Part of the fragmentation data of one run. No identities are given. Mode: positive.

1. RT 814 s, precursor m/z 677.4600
97.103, 73 / 117.077, 100 / 134.092, 41 / 211.066, 39 / 264.319, 55 / 277.191, 71 / 353.291, 61 / 413.313, 51 / 447.289, 43 / 508.254, 45 / 547.343, 47 / 593.488, 55 / 606.825, 41 / 607.417, 41 / 615.517, 55 / 625.434, 45 / 632.550, 43 / 642.512, 47

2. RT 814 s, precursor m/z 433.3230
123.122, 79 / 163.060, 44 / 163.067, 41 / 163.154, 32 / 189.163, 31 / 196.176, 55 / 215.176, 48 / 219.129, 61 / 274.269, 45 / 279.217, 100 / 285.252, 32 / 328.966, 52 / 329.250, 86 / 329.317, 39 / 332.721, 32 / 383.364, 29 / 392.328, 61 / 393.318, 61

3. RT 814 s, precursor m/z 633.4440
141.070, 74 / 181.117, 89 / 207.210, 67 / 211.120, 100 / 385.181, 81 / 541.454, 74 / 546.203, 74 / 593.436, 81 / 615.522, 81

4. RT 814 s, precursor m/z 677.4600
85.101, 3 / 101.062, 3 / 117.091, 3 / 133.087, 4 / 170.075, 6 / 175.061, 5 / 179.067, 3 / 277.226, 4 / 460.351, 4 / 555.906, 3 / 579.566, 7 / 633.469, 3 / 641.929, 4 / 654.780, 13 / 659.514, 5 / 677.465, 100

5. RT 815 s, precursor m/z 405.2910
95.085, 54 / 107.082, 40 / 147.126, 48 / 149.039, 40 / 162.139, 40 / 163.047, 44 / 169.188, 46 / 173.127, 80 / 185.080, 44 / 205.096, 52 / 205.116, 100 / 245.231, 42 / 267.047, 42 / 283.139, 80 / 317.324, 42 / 349.136, 54 / 354.334, 54 / 362.242, 56

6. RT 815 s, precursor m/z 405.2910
111.118, 18 / 129.074, 19 / 135.119, 19 / 149.048, 38 / 159.118, 26 / 163.057, 27 / 163.153, 43 / 177.078, 36 / 178.082, 19 / 190.168, 25 / 204.194, 43 / 213.170, 100 / 233.136, 54 / 259.247, 25 / 286.263, 33 / 345.153, 28 / 346.127, 19 / 361.187, 19

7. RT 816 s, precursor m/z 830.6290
125.097, 40 / 143.104, 11 / 143.111, 12 / 153.128, 11 / 157.127, 9 / 171.139, 16 / 171.149, 8 / 221.094, 10 / 285.210, 10 / 295.223, 20 / 295.239, 12 / 313.236, 41 / 332.259, 11 / 341.269, 14 / 355.061, 9 / 355.076, 26 / 553.392, 25 / 830.636, 100

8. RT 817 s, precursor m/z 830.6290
125.100, 44 / 143.109, 21 / 153.125, 11 / 171.143, 27 / 221.083, 12 / 267.198, 21 / 285.205, 16 / 295.229, 33 / 296.234, 8 / 313.238, 34 / 314.240, 15 / 323.265, 11 / 355.072, 26 / 455.333, 14 / 465.375, 9 / 483.376, 9 / 643.492, 9 / 830.635, 100

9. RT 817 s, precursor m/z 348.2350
113.099, 52 / 179.125, 25 / 217.108, 18 / 224.145, 18 / 236.144, 21 / 247.123, 22 / 249.154, 17 / 257.201, 30 / 277.178, 19 / 305.134, 38 / 333.236, 100

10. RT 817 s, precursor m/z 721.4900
133.063, 6 / 145.052, 5 / 157.098, 5 / 175.142, 26 / 185.109, 5 / 204.161, 9 / 255.156, 10 / 302.218, 6 / 431.318, 9 / 449.321, 5 / 453.270, 12 / 507.691, 7 / 586.374, 5 / 636.434, 7 / 652.803, 7 / 694.379, 7 / 704.595, 6 / 721.498, 100

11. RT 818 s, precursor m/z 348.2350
95.093, 45 / 109.106, 63 / 132.075, 30 / 151.047, 28 / 166.091, 30 / 180.142, 27 / 209.123, 36 / 223.146, 31 / 249.124, 100 / 321.245, 30 / 348.231, 30

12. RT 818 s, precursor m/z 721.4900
99.082, 8 / 119.084, 7 / 135.093, 8 / 233.175, 9 / 244.176, 8 / 279.087, 8 / 280.102, 13 / 295.212, 10 / 368.276, 11 / 374.256, 12 / 407.164, 7 / 407.270, 8 / 621.436, 10 / 677.430, 10 / 704.401, 12 / 704.427, 8 / 704.509, 12 / 721.498, 100

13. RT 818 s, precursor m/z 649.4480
109.098, 5 / 117.088, 4 / 147.076, 9 / 151.099, 7 / 175.144, 5 / 252.226, 4 / 280.188, 5 / 293.156, 5 / 331.269, 4 / 449.282, 10 / 467.270, 5 / 476.397, 5 / 490.263, 5 / 505.339, 5 / 523.421, 4 / 582.338, 4 / 608.469, 6 / 649.442, 100

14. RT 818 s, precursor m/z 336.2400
94.078, 73 / 95.083, 60 / 105.072, 73 / 110.102, 73 / 121.105, 67 / 226.161, 60 / 249.139, 70 / 253.101, 63 / 264.175, 77 / 265.182, 100 / 273.191, 87 / 278.184, 67 / 281.156, 60 / 296.914, 60 / 301.334, 80 / 319.154, 97

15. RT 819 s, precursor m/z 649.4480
95.083, 6 / 117.089, 6 / 133.088, 12 / 137.107, 8 / 211.093, 6 / 265.243, 5 / 279.090, 5 / 355.063, 7 / 365.102, 5 / 439.386, 6 / 449.289, 5 / 472.224, 6 / 507.371, 5 / 587.512, 5 / 615.467, 6 / 631.466, 5 / 639.134, 5 / 649.447, 100

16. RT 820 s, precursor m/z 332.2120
67.058, 92 / 150.038, 61 / 155.144, 63 / 162.040, 100 / 196.114, 47 / 240.272, 55 / 249.170, 55 / 316.214, 63 / 318.203, 47

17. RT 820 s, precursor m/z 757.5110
104.103, 2 / 134.107, 1 / 169.202, 1 / 215.130, 1 / 217.154, 2 / 252.170, 2 / 309.228, 1 / 373.306, 1 / 429.787, 2 / 466.231, 1 / 567.484, 6 / 656.935, 1 / 723.536, 1 / 730.421, 2 / 733.678, 1 / 740.555, 4 / 749.902, 1 / 757.519, 100

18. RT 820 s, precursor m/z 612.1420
115.076, 9 / 207.030, 15 / 207.039, 8 / 223.064, 43 / 224.068, 15 / 235.145, 9 / 281.055, 100 / 297.081, 11 / 297.092, 40 / 299.056, 7 / 350.265, 6 / 355.072, 76 / 355.084, 24 / 371.104, 10 / 401.986, 10 / 447.306, 10 / 496.336, 25 / 503.323, 8

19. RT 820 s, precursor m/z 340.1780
181.059, 81 / 185.123, 100 / 219.098, 87 / 225.099, 81 / 239.088, 65 / 255.106, 58 / 256.124, 61 / 265.025, 74 / 268.118, 71 / 269.125, 68 / 293.189, 58 / 295.158, 97 / 298.134, 61 / 319.889, 58 / 340.174, 61

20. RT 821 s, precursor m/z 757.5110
133.088, 3 / 175.135, 5 / 203.136, 6 / 221.093, 3 / 282.050, 3 / 341.272, 3 / 378.880, 3 / 394.025, 4 / 409.304, 4 / 410.371, 3 / 416.032, 3 / 537.144, 3 / 540.337, 3 / 561.360, 3 / 605.458, 4 / 669.472, 4 / 735.965, 4 / 757.508, 100

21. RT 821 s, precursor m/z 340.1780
74.097, 49 / 114.984, 42 / 151.150, 100 / 158.973, 44 / 200.140, 42 / 226.126, 79 / 242.092, 49 / 254.102, 47 / 255.180, 42 / 265.017, 47 / 265.123, 42 / 299.234, 81 / 313.199, 44 / 324.188, 56

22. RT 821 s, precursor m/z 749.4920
100.118, 72 / 165.095, 53 / 182.128, 49 / 189.121, 47 / 206.134, 44 / 233.163, 56 / 244.156, 47 / 264.200, 53 / 271.243, 44 / 322.726, 56 / 471.314, 63 / 608.341, 56 / 615.846, 49 / 669.884, 95 / 675.503, 51 / 687.410, 49 / 732.606, 56 / 732.773, 100

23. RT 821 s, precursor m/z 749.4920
101.064, 6 / 145.111, 3 / 255.229, 3 / 280.150, 3 / 331.230, 3 / 370.395, 8 / 397.429, 4 / 407.307, 10 / 420.210, 5 / 531.172, 3 / 593.376, 3 / 608.444, 4 / 652.448, 3 / 658.097, 3 / 672.557, 3 / 686.616, 5 / 689.526, 3 / 749.494, 100

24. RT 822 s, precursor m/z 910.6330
145.050, 2 / 300.264, 2 / 311.326, 2 / 327.307, 2 / 379.315, 2 / 389.295, 2 / 401.288, 2 / 415.305, 5 / 449.225, 1 / 458.392, 1 / 461.299, 1 / 551.498, 4 / 551.527, 2 / 552.518, 5 / 746.944, 2 / 812.465, 2 / 857.812, 2 / 910.621, 100

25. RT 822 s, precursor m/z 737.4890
101.059, 41 / 117.095, 47 / 140.107, 39 / 243.049, 41 / 272.152, 43 / 325.103, 75 / 408.200, 67 / 421.208, 41 / 439.121, 47 / 475.381, 37 / 539.610, 49 / 563.390, 63 / 585.388, 39 / 640.388, 100 / 665.419, 49 / 693.446, 37 / 711.043, 49 / 720.619, 51

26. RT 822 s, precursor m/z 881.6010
262.201, 4 / 311.249, 3 / 320.262, 3 / 329.229, 3 / 400.982, 3 / 675.401, 6 / 683.402, 5 / 686.918, 4 / 722.556, 7 / 782.225, 3 / 796.513, 4 / 808.344, 3 / 864.642, 3 / 881.606, 100

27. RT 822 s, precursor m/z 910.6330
145.049, 35 / 157.097, 77 / 212.159, 48 / 299.265, 100 / 299.276, 34 / 327.289, 85 / 337.242, 38 / 365.260, 30 / 384.277, 34 / 397.312, 68 / 399.224, 46 / 415.325, 61 / 551.509, 60 / 552.501, 60 / 612.229, 30 / 664.718, 33 / 802.949, 38 / 903.484, 31

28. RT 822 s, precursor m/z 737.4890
101.057, 7 / 233.178, 21 / 311.256, 7 / 363.119, 6 / 407.158, 6 / 434.316, 13 / 450.341, 5 / 479.289, 6 / 489.286, 5 / 493.044, 6 / 501.375, 8 / 539.324, 5 / 541.483, 7 / 720.461, 11 / 720.602, 6 / 737.481, 100

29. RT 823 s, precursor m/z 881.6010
349.247, 2 / 676.551, 6 / 718.555, 2 / 782.206, 2 / 795.330, 2 / 798.155, 3 / 818.683, 6 / 819.690, 3 / 881.603, 100

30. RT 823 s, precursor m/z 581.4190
97.100, 61 / 259.123, 50 / 266.127, 56 / 273.182, 58 / 287.065, 100 / 412.171, 58 / 461.952, 72 / 482.437, 64 / 509.525, 50 / 535.345, 53 / 540.969, 53 / 546.488, 67 / 554.322, 53 / 554.344, 67

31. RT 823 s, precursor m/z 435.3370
82.075, 31 / 89.061, 86 / 110.104, 51 / 121.104, 48 / 125.078, 35 / 133.101, 34 / 135.126, 100 / 149.134, 36 / 151.151, 37 / 152.063, 42 / 166.175, 34 / 227.152, 49 / 253.212, 34 / 261.262, 35 / 288.168, 35 / 299.230, 32 / 395.324, 58 / 395.337, 43

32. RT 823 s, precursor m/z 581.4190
233.164, 55 / 241.139, 55 / 255.204, 61 / 270.099, 55 / 291.180, 76 / 299.216, 64 / 325.149, 100 / 377.334, 64 / 379.268, 61 / 438.330, 88 / 563.511, 55 / 564.377, 61

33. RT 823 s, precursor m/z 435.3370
71.087, 19 / 95.084, 20 / 109.098, 24 / 111.114, 25 / 121.100, 38 / 125.135, 19 / 192.194, 32 / 205.197, 21 / 234.223, 21 / 239.960, 17 / 241.161, 17 / 245.224, 17 / 245.237, 26 / 263.183, 34 / 337.267, 24 / 365.305, 17 / 373.382, 18 / 395.328, 100

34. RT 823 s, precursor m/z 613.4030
69.071, 28 / 101.098, 22 / 133.086, 100 / 157.114, 23 / 177.109, 52 / 223.164, 78 / 233.177, 23 / 263.189, 27 / 350.173, 25 / 380.250, 20 / 383.319, 24 / 409.267, 32 / 415.260, 28 / 447.288, 23 / 543.352, 25 / 551.441, 58 / 573.176, 40 / 573.452, 23

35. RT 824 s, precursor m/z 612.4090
57.034, 49 / 118.092, 40 / 133.085, 49 / 157.124, 70 / 159.089, 40 / 159.118, 45 / 197.157, 49 / 212.983, 62 / 257.196, 79 / 274.202, 49 / 313.200, 47 / 331.219, 62 / 346.182, 49 / 358.217, 43 / 466.308, 100 / 533.338, 53 / 567.457, 43 / 571.455, 70

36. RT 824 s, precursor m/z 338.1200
83.088, 62 / 86.061, 91 / 109.099, 42 / 111.082, 58 / 114.101, 47 / 137.050, 47 / 183.046, 78 / 199.159, 53 / 221.228, 44 / 224.142, 82 / 252.185, 100 / 256.262, 42 / 265.189, 47 / 267.101, 44 / 277.178, 47 / 283.132, 53 / 294.127, 42 / 298.926, 42

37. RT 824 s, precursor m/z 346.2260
91.054, 66 / 178.944, 69 / 184.123, 69 / 206.094, 74 / 247.134, 54 / 262.165, 100 / 274.088, 57 / 303.230, 51 / 305.941, 60

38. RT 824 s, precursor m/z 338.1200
95.053, 50 / 95.085, 75 / 96.088, 52 / 97.104, 93 / 110.111, 64 / 114.095, 52 / 126.133, 57 / 133.097, 45 / 135.120, 43 / 137.132, 45 / 145.102, 43 / 171.096, 55 / 191.180, 50 / 201.146, 95 / 213.137, 75 / 236.028, 61 / 247.228, 52 / 295.161, 100

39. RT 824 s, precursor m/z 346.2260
78.982, 72 / 123.113, 80 / 147.022, 80 / 149.026, 72 / 164.065, 100 / 186.096, 88 / 191.064, 72 / 235.153, 100 / 244.132, 80 / 259.064, 80 / 260.144, 88 / 264.990, 72 / 273.169, 92

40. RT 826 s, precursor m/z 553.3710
89.056, 6 / 93.076, 7 / 101.058, 7 / 226.159, 6 / 254.122, 5 / 263.207, 6 / 313.180, 100 / 316.853, 6 / 449.252, 8 / 452.404, 6 / 492.462, 5 / 518.503, 14 / 535.408, 6

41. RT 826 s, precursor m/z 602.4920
100.111, 62 / 117.965, 56 / 131.076, 100 / 139.913, 62 / 266.131, 75 / 296.341, 66 / 346.318, 88 / 388.224, 81 / 449.400, 56 / 557.351, 88 / 564.951, 62 / 567.388, 62

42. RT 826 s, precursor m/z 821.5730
232.949, 4 / 274.207, 3 / 313.084, 4 / 423.274, 5 / 433.303, 3 / 464.220, 3 / 566.233, 3 / 583.400, 5 / 612.441, 3 / 654.091, 4 / 777.658, 4 / 780.259, 3 / 803.657, 3 / 803.698, 4 / 821.578, 100

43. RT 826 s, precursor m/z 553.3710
107.080, 4 / 133.082, 3 / 177.114, 12 / 237.947, 6 / 258.113, 5 / 263.200, 5 / 272.252, 6 / 313.186, 100 / 314.182, 3 / 327.191, 4 / 327.206, 4 / 327.230, 5 / 377.383, 3 / 535.312, 5

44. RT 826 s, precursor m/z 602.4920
110.110, 40 / 256.092, 30 / 314.138, 17 / 320.246, 36 / 320.255, 79 / 347.169, 18 / 347.297, 17 / 401.255, 26 / 411.294, 22 / 435.124, 21 / 437.109, 17 / 446.393, 18 / 476.330, 17 / 560.409, 17 / 584.456, 27 / 602.493, 100

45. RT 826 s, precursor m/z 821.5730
100.117, 4 / 185.129, 4 / 225.256, 5 / 425.320, 4 / 427.767, 4 / 509.340, 3 / 571.164, 3 / 579.523, 4 / 579.752, 5 / 609.984, 4 / 636.393, 4 / 721.462, 5 / 739.870, 3 / 742.345, 5 / 788.048, 5 / 802.712, 5 / 821.565, 100

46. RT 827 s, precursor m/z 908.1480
117.090, 32 / 165.101, 23 / 173.115, 28 / 173.124, 25 / 206.139, 22 / 244.161, 45 / 252.162, 100 / 310.707, 28 / 446.924, 25 / 455.809, 19 / 459.351, 25 / 485.326, 38 / 707.444, 32 / 767.067, 44 / 791.524, 63 / 795.563, 30 / 854.604, 21 / 908.141, 55

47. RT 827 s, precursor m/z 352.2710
74.093, 41 / 93.070, 39 / 95.087, 43 / 99.049, 55 / 143.086, 41 / 194.125, 57 / 201.041, 45 / 212.142, 49 / 222.090, 47 / 222.125, 61 / 262.088, 45 / 279.096, 39 / 280.100, 41 / 280.109, 41 / 281.128, 100 / 312.339, 51 / 325.076, 41 / 335.172, 76

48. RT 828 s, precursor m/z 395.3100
81.067, 37 / 95.087, 31 / 109.109, 32 / 111.118, 33 / 124.117, 26 / 133.069, 35 / 149.134, 100 / 171.127, 35 / 174.041, 71 / 183.112, 29 / 191.180, 46 / 199.971, 28 / 239.184, 39 / 257.117, 47 / 262.265, 29 / 295.250, 67 / 313.331, 67 / 395.305, 31

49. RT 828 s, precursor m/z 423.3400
91.027, 21 / 97.102, 25 / 121.104, 30 / 123.118, 98 / 125.140, 51 / 133.084, 19 / 133.093, 100 / 149.144, 26 / 150.147, 30 / 151.147, 40 / 161.134, 21 / 163.152, 23 / 229.108, 22 / 239.151, 22 / 303.304, 24 / 311.245, 26 / 373.390, 38 / 423.338, 24

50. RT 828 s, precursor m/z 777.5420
192.111, 2 / 243.253, 5 / 335.215, 2 / 371.095, 2 / 393.257, 3 / 431.178, 2 / 505.108, 3 / 578.260, 2 / 589.424, 2 / 589.442, 2 / 625.855, 2 / 630.462, 2 / 693.494, 3 / 704.450, 2 / 725.563, 5 / 736.312, 3 / 756.154, 2 / 777.534, 100

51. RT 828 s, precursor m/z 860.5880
99.085, 3 / 117.088, 3 / 151.138, 3 / 159.107, 6 / 252.191, 6 / 324.730, 4 / 327.221, 3 / 448.378, 6 / 461.243, 4 / 471.261, 4 / 521.282, 3 / 560.651, 4 / 592.295, 5 / 621.424, 3 / 674.452, 4 / 788.027, 4 / 788.542, 4 / 860.597, 100

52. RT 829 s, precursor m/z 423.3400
95.090, 76 / 105.042, 58 / 107.091, 42 / 109.102, 76 / 109.107, 55 / 111.121, 54 / 121.106, 49 / 135.117, 55 / 177.117, 46 / 177.164, 42 / 191.171, 51 / 196.130, 48 / 219.104, 45 / 303.319, 51 / 317.203, 42 / 338.292, 100 / 373.385, 65 / 383.267, 51

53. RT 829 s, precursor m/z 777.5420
101.059, 2 / 173.159, 3 / 207.127, 3 / 293.220, 4 / 407.322, 2 / 415.224, 2 / 443.103, 2 / 458.239, 2 / 485.371, 2 / 501.330, 2 / 563.302, 4 / 588.433, 5 / 612.292, 2 / 664.477, 3 / 675.549, 3 / 731.506, 3 / 760.695, 2 / 777.549, 100

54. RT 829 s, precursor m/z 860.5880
117.090, 10 / 186.122, 7 / 233.162, 11 / 239.077, 6 / 395.327, 7 / 441.303, 11 / 453.322, 9 / 562.484, 7 / 591.503, 8 / 593.053, 9 / 665.451, 20 / 677.472, 7 / 696.626, 10 / 713.144, 7 / 787.550, 9 / 787.594, 16 / 858.626, 14 / 860.579, 100

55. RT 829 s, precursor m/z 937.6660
113.064, 47 / 215.143, 32 / 272.175, 35 / 283.266, 35 / 301.202, 32 / 368.750, 47 / 398.790, 57 / 407.282, 38 / 447.297, 33 / 455.901, 47 / 549.722, 44 / 564.387, 33 / 583.964, 33 / 679.474, 84 / 804.069, 52 / 829.651, 38 / 929.665, 55 / 937.665, 100

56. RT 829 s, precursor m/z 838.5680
302.194, 5 / 323.201, 6 / 391.224, 5 / 394.317, 3 / 420.342, 4 / 546.244, 5 / 564.511, 3 / 591.362, 12 / 607.922, 4 / 685.446, 5 / 727.459, 6 / 736.910, 4 / 739.451, 3 / 782.661, 3 / 823.416, 4 / 838.579, 100

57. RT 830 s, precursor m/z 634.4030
100.111, 32 / 173.165, 73 / 330.273, 53 / 337.230, 36 / 401.197, 34 / 419.160, 31 / 443.242, 31 / 464.839, 41 / 493.298, 37 / 507.429, 88 / 545.986, 42 / 553.176, 46 / 578.249, 37 / 603.340, 42 / 607.368, 46 / 616.342, 34 / 617.265, 39 / 634.399, 100

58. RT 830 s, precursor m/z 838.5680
101.065, 2 / 175.136, 2 / 231.156, 3 / 327.301, 2 / 353.242, 2 / 415.288, 3 / 429.305, 3 / 543.680, 5 / 582.138, 2 / 636.530, 2 / 722.439, 3 / 753.546, 3 / 757.026, 2 / 775.503, 2 / 793.454, 5 / 821.644, 3 / 838.577, 100

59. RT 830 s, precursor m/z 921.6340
99.079, 43 / 157.085, 50 / 233.168, 43 / 255.061, 50 / 310.144, 45 / 323.231, 67 / 413.283, 43 / 619.421, 100 / 719.497, 50 / 735.466, 43 / 737.519, 48 / 807.113, 64 / 874.560, 48 / 878.454, 43

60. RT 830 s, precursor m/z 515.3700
195.122, 75 / 294.212, 79 / 345.282, 100 / 400.350, 100 / 417.320, 88

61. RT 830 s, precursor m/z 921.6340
135.082, 2 / 186.121, 2 / 295.199, 3 / 325.193, 3 / 414.297, 2 / 436.332, 2 / 467.311, 2 / 576.582, 4 / 751.508, 3 / 786.526, 2 / 794.521, 2 / 796.536, 2 / 813.232, 2 / 856.154, 3 / 878.006, 3 / 880.976, 3 / 903.921, 2 / 921.633, 100

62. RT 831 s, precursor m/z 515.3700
200.202, 59 / 347.133, 62 / 373.175, 82 / 416.377, 100 / 447.337, 53 / 471.373, 62

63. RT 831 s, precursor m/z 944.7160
154.137, 36 / 185.113, 35 / 257.171, 50 / 273.263, 35 / 280.179, 43 / 301.180, 100 / 313.246, 53 / 334.260, 35 / 349.205, 45 / 445.322, 36 / 467.354, 72 / 519.276, 35 / 579.413, 36 / 598.446, 43 / 621.640, 45 / 773.037, 38 / 863.508, 48 / 911.126, 38

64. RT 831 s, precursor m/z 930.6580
99.083, 15 / 169.127, 13 / 215.149, 27 / 217.197, 34 / 357.269, 17 / 365.262, 13 / 419.778, 19 / 588.505, 14 / 784.786, 17 / 836.731, 17 / 856.607, 16 / 857.593, 12 / 867.416, 14 / 913.454, 18 / 930.670, 100

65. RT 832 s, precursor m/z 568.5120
89.061, 4 / 99.079, 3 / 244.226, 9 / 294.314, 3 / 306.321, 14 / 324.319, 5 / 324.329, 7 / 325.332, 3 / 327.203, 6 / 532.508, 21 / 533.511, 4 / 550.519, 100 / 551.522, 43

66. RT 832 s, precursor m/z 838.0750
137.100, 2 / 267.194, 2 / 284.265, 2 / 291.232, 2 / 357.081, 2 / 414.379, 2 / 417.045, 2 / 431.059, 2 / 548.493, 4 / 565.478, 2 / 603.842, 3 / 625.468, 3 / 663.469, 2 / 711.547, 1 / 779.751, 1 / 810.475, 2 / 829.853, 2 / 838.076, 100

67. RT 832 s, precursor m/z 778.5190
97.102, 4 / 171.168, 3 / 210.141, 2 / 295.216, 6 / 359.215, 3 / 368.310, 2 / 419.287, 3 / 471.309, 2 / 476.023, 10 / 537.759, 2 / 541.435, 4 / 544.423, 4 / 571.206, 3 / 696.971, 3 / 697.076, 6 / 731.572, 3 / 773.248, 6 / 778.524, 100

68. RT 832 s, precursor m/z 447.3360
93.078, 15 / 97.067, 21 / 109.108, 37 / 123.118, 14 / 147.078, 33 / 147.119, 17 / 149.033, 100 / 151.038, 23 / 176.145, 18 / 205.105, 15 / 209.127, 47 / 247.156, 15 / 261.175, 15 / 261.258, 17 / 273.253, 18 / 341.326, 16 / 345.018, 20 / 407.337, 68

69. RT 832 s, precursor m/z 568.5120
244.230, 10 / 245.235, 3 / 306.315, 9 / 306.337, 5 / 324.328, 23 / 532.526, 5 / 533.514, 5 / 550.520, 100 / 551.523, 34

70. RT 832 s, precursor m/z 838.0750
118.092, 1 / 124.083, 1 / 401.148, 2 / 407.204, 2 / 536.364, 2 / 551.437, 1 / 566.595, 2 / 656.504, 2 / 695.446, 3 / 697.651, 2 / 714.970, 2 / 757.610, 2 / 776.625, 3 / 781.949, 2 / 783.463, 2 / 787.533, 2 / 820.573, 2 / 838.076, 100

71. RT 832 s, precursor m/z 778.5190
68.010, 2 / 100.114, 3 / 210.150, 3 / 256.221, 2 / 350.258, 3 / 374.107, 3 / 422.888, 3 / 472.370, 2 / 508.408, 2 / 556.467, 2 / 572.806, 3 / 591.407, 2 / 679.402, 2 / 681.806, 10 / 692.259, 2 / 700.545, 2 / 715.895, 2 / 778.523, 100

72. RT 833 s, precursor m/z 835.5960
151.095, 35 / 179.111, 64 / 208.141, 100 / 215.141, 38 / 233.185, 36 / 244.163, 56 / 273.186, 35 / 273.203, 35 / 285.048, 31 / 356.086, 51 / 431.272, 52 / 506.076, 35 / 516.215, 34 / 577.338, 32 / 723.479, 38 / 723.526, 94 / 782.534, 35 / 835.592, 74

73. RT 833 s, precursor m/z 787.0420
109.100, 2 / 117.093, 2 / 157.105, 1 / 159.131, 1 / 277.710, 2 / 309.239, 2 / 333.239, 2 / 341.159, 1 / 353.348, 1 / 372.231, 1 / 462.792, 1 / 538.100, 2 / 572.333, 2 / 593.519, 1 / 597.494, 3 / 619.396, 1 / 772.133, 1 / 787.040, 100

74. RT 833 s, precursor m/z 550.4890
74.095, 31 / 95.083, 32 / 133.082, 33 / 157.107, 33 / 175.152, 28 / 244.229, 53 / 266.154, 32 / 283.178, 29 / 291.269, 31 / 324.330, 100 / 327.143, 35 / 351.281, 35 / 377.169, 29 / 387.273, 32 / 424.382, 31 / 456.396, 31 / 511.258, 29 / 511.304, 29

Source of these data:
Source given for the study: cover crops
Preparation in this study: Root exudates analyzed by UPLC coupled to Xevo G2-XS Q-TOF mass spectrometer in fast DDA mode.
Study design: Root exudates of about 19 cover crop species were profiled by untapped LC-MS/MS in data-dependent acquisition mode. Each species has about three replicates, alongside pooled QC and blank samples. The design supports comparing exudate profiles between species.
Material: root exudate
Data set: CoverCrop RootExudates LCMS/MS DDA
